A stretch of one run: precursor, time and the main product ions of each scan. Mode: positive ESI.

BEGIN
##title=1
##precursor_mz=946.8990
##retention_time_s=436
MZ | rel_int
259.210 | 590
261.214 | 446
279.231 | 484
337.277 | 484
613.476 | 999
614.506 | 534
615.480 | 795
615.508 | 968
617.508 | 637
633.516 | 684
653.467 | 988
653.488 | 498
669.469 | 725
770.599 | 513
END

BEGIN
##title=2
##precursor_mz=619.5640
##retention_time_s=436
MZ | rel_int
97.105 | 999
133.107 | 297
141.133 | 236
175.155 | 306
262.278 | 347
335.264 | 406
337.264 | 467
339.282 | 311
341.299 | 560
346.316 | 254
375.440 | 367
477.246 | 438
493.382 | 231
526.484 | 231
END

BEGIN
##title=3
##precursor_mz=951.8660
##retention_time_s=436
MZ | rel_int
261.221 | 247
335.227 | 262
571.401 | 195
587.383 | 206
653.449 | 197
653.467 | 489
654.458 | 221
655.485 | 999
655.513 | 482
656.498 | 586
657.500 | 345
669.454 | 298
671.461 | 444
673.499 | 252
END

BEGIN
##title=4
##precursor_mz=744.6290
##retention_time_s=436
MZ | rel_int
184.072 | 403
260.215 | 57
371.224 | 45
447.336 | 66
447.486 | 81
462.334 | 66
534.883 | 50
575.503 | 46
601.510 | 134
602.515 | 327
603.534 | 999
604.539 | 471
605.532 | 105
605.572 | 163
END

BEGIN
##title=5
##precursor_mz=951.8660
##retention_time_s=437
MZ | rel_int
347.276 | 450
617.517 | 325
653.491 | 615
654.467 | 928
655.475 | 789
655.498 | 999
655.521 | 991
656.495 | 367
657.509 | 609
669.458 | 317
861.504 | 318
864.628 | 318
890.795 | 450
949.697 | 657
END

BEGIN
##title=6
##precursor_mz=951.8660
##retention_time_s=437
MZ | rel_int
335.209 | 230
617.517 | 469
637.515 | 295
653.460 | 886
654.461 | 805
655.469 | 329
655.500 | 999
655.628 | 251
656.476 | 188
656.501 | 200
669.458 | 281
671.480 | 217
673.489 | 282
949.704 | 800
END

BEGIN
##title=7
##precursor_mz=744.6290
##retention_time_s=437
MZ | rel_int
184.071 | 303
489.348 | 85
491.577 | 50
499.443 | 114
602.495 | 104
602.522 | 63
603.533 | 999
604.533 | 199
604.561 | 138
621.462 | 44
END

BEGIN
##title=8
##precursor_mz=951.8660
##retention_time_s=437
MZ | rel_int
337.221 | 138
359.362 | 170
491.363 | 141
598.460 | 369
601.476 | 112
604.520 | 107
653.475 | 999
654.477 | 190
655.481 | 663
656.486 | 153
670.470 | 225
671.484 | 355
674.508 | 110
949.697 | 493
END

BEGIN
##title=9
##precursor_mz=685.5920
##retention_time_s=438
MZ | rel_int
221.088 | 646
267.000 | 498
281.050 | 491
341.015 | 955
342.011 | 843
342.030 | 330
343.012 | 916
345.012 | 325
355.067 | 329
356.064 | 438
429.093 | 999
430.091 | 434
431.081 | 574
432.089 | 380
END

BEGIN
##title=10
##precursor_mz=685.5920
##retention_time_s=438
MZ | rel_int
208.039 | 158
221.082 | 237
267.002 | 147
341.019 | 999
342.017 | 265
343.019 | 223
344.012 | 133
355.068 | 367
358.066 | 108
429.092 | 164
430.085 | 398
476.007 | 113
647.672 | 122
647.740 | 108
END

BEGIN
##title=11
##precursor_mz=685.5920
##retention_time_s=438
MZ | rel_int
162.133 | 329
207.034 | 429
221.082 | 342
283.043 | 292
341.019 | 999
342.018 | 418
343.013 | 362
355.076 | 227
429.082 | 439
430.077 | 267
430.089 | 689
431.080 | 308
515.375 | 226
547.475 | 197
END

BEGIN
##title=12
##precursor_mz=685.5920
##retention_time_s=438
MZ | rel_int
207.036 | 209
221.087 | 174
269.008 | 244
319.222 | 215
341.017 | 999
342.017 | 551
343.017 | 381
355.049 | 305
355.070 | 416
356.065 | 228
357.068 | 157
429.091 | 265
430.089 | 310
431.093 | 177
END

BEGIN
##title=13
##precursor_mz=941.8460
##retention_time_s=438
MZ | rel_int
391.773 | 549
517.414 | 342
611.471 | 339
613.477 | 907
615.502 | 541
630.397 | 410
667.454 | 295
684.507 | 303
749.670 | 384
765.545 | 517
766.532 | 526
853.597 | 463
853.629 | 889
854.629 | 999
END

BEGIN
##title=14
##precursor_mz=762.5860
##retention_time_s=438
MZ | rel_int
120.965 | 200
346.250 | 92
467.360 | 86
595.525 | 120
599.497 | 186
599.523 | 260
600.512 | 120
621.487 | 999
622.500 | 515
623.488 | 128
640.489 | 192
719.456 | 644
720.471 | 314
762.579 | 400
END

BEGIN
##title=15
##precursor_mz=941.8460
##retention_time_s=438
MZ | rel_int
81.072 | 382
259.245 | 263
317.242 | 306
613.477 | 325
629.477 | 329
629.560 | 606
631.486 | 277
685.467 | 274
687.476 | 277
765.522 | 899
853.614 | 999
854.604 | 758
854.644 | 345
917.627 | 282
END

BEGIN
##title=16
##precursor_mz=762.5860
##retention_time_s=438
MZ | rel_int
107.087 | 103
119.046 | 107
155.071 | 105
164.002 | 94
193.048 | 190
227.124 | 179
505.354 | 133
599.509 | 210
600.508 | 109
621.485 | 999
622.479 | 526
711.576 | 144
719.459 | 654
720.469 | 227
END

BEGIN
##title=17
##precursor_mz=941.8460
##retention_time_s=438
MZ | rel_int
93.073 | 538
261.226 | 770
277.219 | 420
385.184 | 522
433.258 | 779
612.676 | 964
644.442 | 417
661.571 | 626
765.523 | 796
766.543 | 626
835.582 | 676
853.596 | 999
854.638 | 731
925.707 | 426
END

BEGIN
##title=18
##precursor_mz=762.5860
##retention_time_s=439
MZ | rel_int
164.008 | 199
479.353 | 103
481.373 | 166
599.505 | 406
600.519 | 122
617.506 | 141
621.482 | 999
621.509 | 332
622.473 | 451
719.253 | 159
719.430 | 127
719.463 | 322
719.484 | 119
745.581 | 134
END

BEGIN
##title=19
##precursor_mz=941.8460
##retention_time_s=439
MZ | rel_int
143.091 | 153
543.380 | 398
548.427 | 171
632.505 | 168
659.501 | 251
701.495 | 361
730.496 | 168
765.535 | 331
781.517 | 159
836.639 | 162
853.601 | 999
853.653 | 171
854.615 | 156
924.678 | 309
END

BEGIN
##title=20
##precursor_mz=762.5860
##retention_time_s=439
MZ | rel_int
91.050 | 206
120.968 | 149
447.310 | 128
479.345 | 200
500.387 | 81
505.395 | 98
599.503 | 139
600.513 | 158
621.492 | 999
622.475 | 682
622.504 | 333
719.456 | 594
720.455 | 104
745.590 | 319
END

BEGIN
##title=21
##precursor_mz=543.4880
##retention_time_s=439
MZ | rel_int
93.070 | 182
98.037 | 287
98.868 | 199
99.080 | 337
177.117 | 171
241.193 | 260
245.220 | 188
263.237 | 337
305.795 | 232
430.016 | 254
507.291 | 171
507.457 | 182
525.470 | 999
526.459 | 558
END

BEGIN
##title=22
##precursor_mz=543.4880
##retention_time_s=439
MZ | rel_int
95.087 | 150
111.116 | 246
215.140 | 129
261.218 | 117
285.259 | 187
303.271 | 129
313.275 | 191
445.013 | 129
447.511 | 262
507.453 | 183
509.453 | 125
525.471 | 999
526.475 | 170
527.488 | 125
END

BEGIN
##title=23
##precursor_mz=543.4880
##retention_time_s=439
MZ | rel_int
81.063 | 400
89.060 | 293
93.071 | 378
161.129 | 390
177.185 | 658
213.169 | 353
243.205 | 768
245.223 | 999
287.240 | 329
367.162 | 366
507.445 | 487
525.462 | 707
526.473 | 591
527.668 | 524
END

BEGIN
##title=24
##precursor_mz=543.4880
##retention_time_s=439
MZ | rel_int
121.099 | 344
133.086 | 412
156.107 | 181
189.156 | 147
249.127 | 192
259.203 | 152
261.221 | 152
263.234 | 164
349.307 | 237
445.376 | 141
447.104 | 333
507.442 | 172
525.467 | 999
526.478 | 152
END

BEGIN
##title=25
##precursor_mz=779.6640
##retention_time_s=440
MZ | rel_int
86.098 | 45
124.999 | 48
184.074 | 999
262.253 | 44
END

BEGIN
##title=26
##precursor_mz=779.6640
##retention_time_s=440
MZ | rel_int
86.096 | 55
124.998 | 58
184.073 | 999
262.251 | 103
END

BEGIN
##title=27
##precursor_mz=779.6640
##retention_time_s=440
MZ | rel_int
86.095 | 66
125.001 | 49
184.073 | 999
262.252 | 72
600.583 | 49
END

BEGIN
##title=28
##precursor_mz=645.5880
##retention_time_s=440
MZ | rel_int
122.099 | 681
243.196 | 616
243.211 | 689
261.222 | 731
266.269 | 999
280.263 | 366
309.273 | 463
336.297 | 451
367.233 | 366
429.812 | 878
473.129 | 670
489.329 | 865
514.357 | 658
533.309 | 378
END

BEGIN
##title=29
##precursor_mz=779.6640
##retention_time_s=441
MZ | rel_int
86.097 | 85
184.074 | 999
262.251 | 75
600.570 | 47
END

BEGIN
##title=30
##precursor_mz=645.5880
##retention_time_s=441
MZ | rel_int
121.098 | 317
135.116 | 271
145.097 | 157
163.111 | 302
243.207 | 359
261.224 | 202
262.226 | 237
263.237 | 306
369.336 | 424
370.342 | 199
591.503 | 141
605.406 | 999
606.424 | 137
607.411 | 145
END

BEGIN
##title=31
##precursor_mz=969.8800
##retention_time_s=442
MZ | rel_int
319.262 | 391
352.183 | 335
353.230 | 292
475.391 | 232
672.486 | 319
687.456 | 231
687.488 | 999
688.479 | 242
689.466 | 236
689.500 | 598
880.631 | 307
880.667 | 358
881.631 | 288
950.698 | 259
END

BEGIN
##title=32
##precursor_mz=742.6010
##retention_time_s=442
MZ | rel_int
306.272 | 40
599.503 | 135
600.507 | 999
601.509 | 364
603.532 | 320
END

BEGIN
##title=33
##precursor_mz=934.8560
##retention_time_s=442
MZ | rel_int
81.072 | 424
121.065 | 452
157.109 | 443
431.777 | 443
471.357 | 339
597.487 | 311
598.508 | 320
637.476 | 462
638.483 | 264
639.503 | 297
653.452 | 294
654.489 | 471
681.444 | 999
934.851 | 490
END

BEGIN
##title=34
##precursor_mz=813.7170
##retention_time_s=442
MZ | rel_int
184.077 | 408
340.292 | 408
461.368 | 381
494.383 | 526
516.369 | 421
519.358 | 999
522.333 | 395
531.379 | 552
532.364 | 460
642.503 | 618
647.520 | 605
663.284 | 644
687.368 | 487
813.706 | 515
END

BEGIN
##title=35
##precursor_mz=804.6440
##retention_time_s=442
MZ | rel_int
125.004 | 109
146.984 | 152
507.365 | 87
599.490 | 148
621.486 | 999
622.476 | 257
623.493 | 156
624.502 | 77
745.469 | 597
746.496 | 107
747.472 | 100
771.819 | 146
772.615 | 115
802.574 | 127
END

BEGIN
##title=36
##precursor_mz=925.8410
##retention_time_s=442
MZ | rel_int
261.221 | 435
263.224 | 537
279.223 | 462
339.287 | 425
374.222 | 398
517.379 | 407
599.512 | 370
600.517 | 999
611.459 | 518
615.504 | 527
629.522 | 435
635.520 | 518
645.468 | 879
647.484 | 444
END

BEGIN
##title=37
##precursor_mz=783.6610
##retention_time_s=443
MZ | rel_int
86.096 | 103
124.999 | 82
184.073 | 999
185.076 | 68
END

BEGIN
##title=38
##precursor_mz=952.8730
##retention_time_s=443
MZ | rel_int
261.215 | 239
335.224 | 173
353.225 | 164
653.474 | 286
654.476 | 170
655.489 | 999
656.499 | 166
657.498 | 424
671.482 | 695
672.481 | 321
673.488 | 164
674.540 | 236
949.924 | 221
950.708 | 245
END

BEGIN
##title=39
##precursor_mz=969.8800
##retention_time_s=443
MZ | rel_int
387.180 | 715
639.490 | 934
671.487 | 594
672.462 | 568
673.503 | 420
675.498 | 768
687.488 | 999
688.475 | 504
742.512 | 484
747.511 | 505
884.687 | 557
950.710 | 767
958.793 | 915
967.727 | 757
END

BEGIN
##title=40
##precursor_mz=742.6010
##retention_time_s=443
MZ | rel_int
184.069 | 48
599.509 | 172
600.504 | 999
601.486 | 89
601.512 | 385
602.514 | 51
603.533 | 348
604.523 | 68
604.550 | 80
END

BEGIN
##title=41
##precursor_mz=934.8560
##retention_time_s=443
MZ | rel_int
231.201 | 764
277.211 | 463
319.231 | 571
597.493 | 447
637.447 | 999
637.476 | 510
638.483 | 722
639.493 | 526
653.479 | 455
654.473 | 439
754.627 | 385
789.591 | 479
851.692 | 439
865.701 | 683
END

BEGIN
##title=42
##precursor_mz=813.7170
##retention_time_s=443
MZ | rel_int
184.074 | 573
269.198 | 391
279.224 | 373
375.162 | 409
517.355 | 300
531.366 | 458
560.408 | 327
601.516 | 655
636.567 | 400
641.503 | 804
642.518 | 999
743.256 | 309
794.626 | 400
811.573 | 382
END

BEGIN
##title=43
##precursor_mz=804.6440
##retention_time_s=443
MZ | rel_int
206.054 | 59
269.196 | 57
493.391 | 69
599.502 | 281
599.535 | 64
621.481 | 999
622.490 | 364
623.478 | 70
745.438 | 141
745.475 | 321
746.476 | 248
747.474 | 86
802.592 | 105
804.636 | 133
END

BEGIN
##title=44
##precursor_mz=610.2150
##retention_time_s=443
MZ | rel_int
221.082 | 308
266.997 | 295
281.048 | 400
281.264 | 69
282.247 | 73
326.968 | 80
355.067 | 999
356.069 | 188
356.083 | 73
357.065 | 295
499.338 | 149
555.400 | 86
592.559 | 172
610.208 | 94
END

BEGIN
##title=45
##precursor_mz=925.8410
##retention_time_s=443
MZ | rel_int
131.090 | 525
198.146 | 270
203.175 | 233
335.208 | 335
360.022 | 284
541.315 | 306
627.462 | 255
629.483 | 561
654.479 | 255
672.474 | 401
687.538 | 292
743.542 | 401
871.654 | 277
907.691 | 999
END

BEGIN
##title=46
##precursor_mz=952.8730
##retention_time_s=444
MZ | rel_int
337.231 | 195
339.258 | 187
353.217 | 150
354.222 | 270
516.363 | 144
653.463 | 311
653.494 | 238
654.474 | 204
655.489 | 999
669.464 | 165
671.482 | 625
672.483 | 354
699.490 | 174
950.714 | 168
END

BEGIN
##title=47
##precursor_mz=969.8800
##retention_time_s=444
MZ | rel_int
313.269 | 322
369.281 | 407
519.312 | 692
671.505 | 650
673.423 | 333
673.500 | 999
687.482 | 304
688.473 | 452
689.494 | 635
690.502 | 241
881.632 | 264
950.591 | 317
967.713 | 587
967.738 | 225
END

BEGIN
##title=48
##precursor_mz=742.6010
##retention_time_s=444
MZ | rel_int
184.069 | 55
599.503 | 146
600.503 | 999
601.508 | 369
603.532 | 274
604.536 | 173
END

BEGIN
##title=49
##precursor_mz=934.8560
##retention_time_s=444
MZ | rel_int
79.053 | 355
94.074 | 536
160.118 | 999
275.164 | 336
277.220 | 394
313.284 | 894
319.229 | 423
637.465 | 434
637.489 | 572
653.467 | 355
653.829 | 423
675.206 | 384
874.563 | 471
918.421 | 490
END

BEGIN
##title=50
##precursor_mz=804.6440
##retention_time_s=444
MZ | rel_int
173.132 | 113
599.493 | 137
600.503 | 239
621.486 | 999
621.504 | 419
622.460 | 184
622.484 | 452
622.513 | 142
623.513 | 199
631.489 | 167
745.481 | 867
746.484 | 287
802.585 | 160
804.639 | 177
END

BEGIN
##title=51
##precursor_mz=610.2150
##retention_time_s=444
MZ | rel_int
221.084 | 453
266.981 | 117
266.997 | 428
267.996 | 84
281.052 | 143
282.049 | 84
340.025 | 101
355.069 | 999
356.072 | 408
357.051 | 147
371.104 | 100
409.353 | 123
415.043 | 87
592.572 | 218
END

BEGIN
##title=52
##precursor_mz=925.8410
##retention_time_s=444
MZ | rel_int
155.101 | 431
273.184 | 477
275.201 | 369
493.392 | 331
535.371 | 630
597.482 | 361
599.500 | 787
613.476 | 361
616.491 | 346
617.526 | 769
669.484 | 400
690.516 | 331
837.614 | 999
908.688 | 484
END

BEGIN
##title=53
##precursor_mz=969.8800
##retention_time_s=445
MZ | rel_int
353.240 | 309
448.252 | 426
589.683 | 439
611.484 | 367
671.493 | 999
672.481 | 413
673.486 | 320
684.484 | 367
687.492 | 300
688.487 | 388
689.489 | 758
690.498 | 318
881.632 | 341
967.707 | 571
END

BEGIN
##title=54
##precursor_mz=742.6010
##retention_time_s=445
MZ | rel_int
184.071 | 94
599.501 | 109
600.506 | 999
601.508 | 302
603.537 | 324
604.539 | 102
END

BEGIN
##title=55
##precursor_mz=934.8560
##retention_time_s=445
MZ | rel_int
96.056 | 440
147.134 | 365
277.214 | 566
460.323 | 377
467.364 | 427
473.358 | 528
502.316 | 415
507.414 | 452
595.469 | 767
637.488 | 999
638.488 | 566
654.848 | 377
848.689 | 427
904.696 | 503
END

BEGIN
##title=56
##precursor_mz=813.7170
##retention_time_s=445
MZ | rel_int
184.076 | 888
515.379 | 760
516.376 | 999
519.369 | 444
531.375 | 717
531.400 | 374
560.047 | 419
636.606 | 518
641.524 | 419
644.607 | 395
704.670 | 567
763.628 | 407
811.594 | 395
811.644 | 345
END

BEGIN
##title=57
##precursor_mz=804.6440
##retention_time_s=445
MZ | rel_int
131.089 | 230
262.259 | 73
502.327 | 73
513.377 | 82
599.518 | 189
600.533 | 163
621.483 | 999
622.485 | 477
623.487 | 163
745.471 | 798
745.587 | 117
746.473 | 570
747.484 | 126
785.558 | 97
END

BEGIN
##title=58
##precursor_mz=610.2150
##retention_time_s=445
MZ | rel_int
73.047 | 108
221.085 | 323
266.994 | 231
267.008 | 152
268.001 | 148
281.052 | 181
283.059 | 121
355.070 | 999
356.065 | 342
357.069 | 125
400.983 | 102
415.040 | 83
592.568 | 115
593.572 | 84
END

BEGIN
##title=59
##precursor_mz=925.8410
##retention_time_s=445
MZ | rel_int
179.142 | 376
261.223 | 376
313.272 | 394
335.224 | 511
571.442 | 406
599.514 | 999
627.478 | 445
629.468 | 998
648.432 | 613
684.268 | 544
756.576 | 415
768.587 | 633
837.607 | 692
895.742 | 544
END

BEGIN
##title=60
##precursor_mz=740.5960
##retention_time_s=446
MZ | rel_int
599.503 | 999
600.506 | 372
601.510 | 130
END

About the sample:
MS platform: Xevo TQ MS
Run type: blank
Project: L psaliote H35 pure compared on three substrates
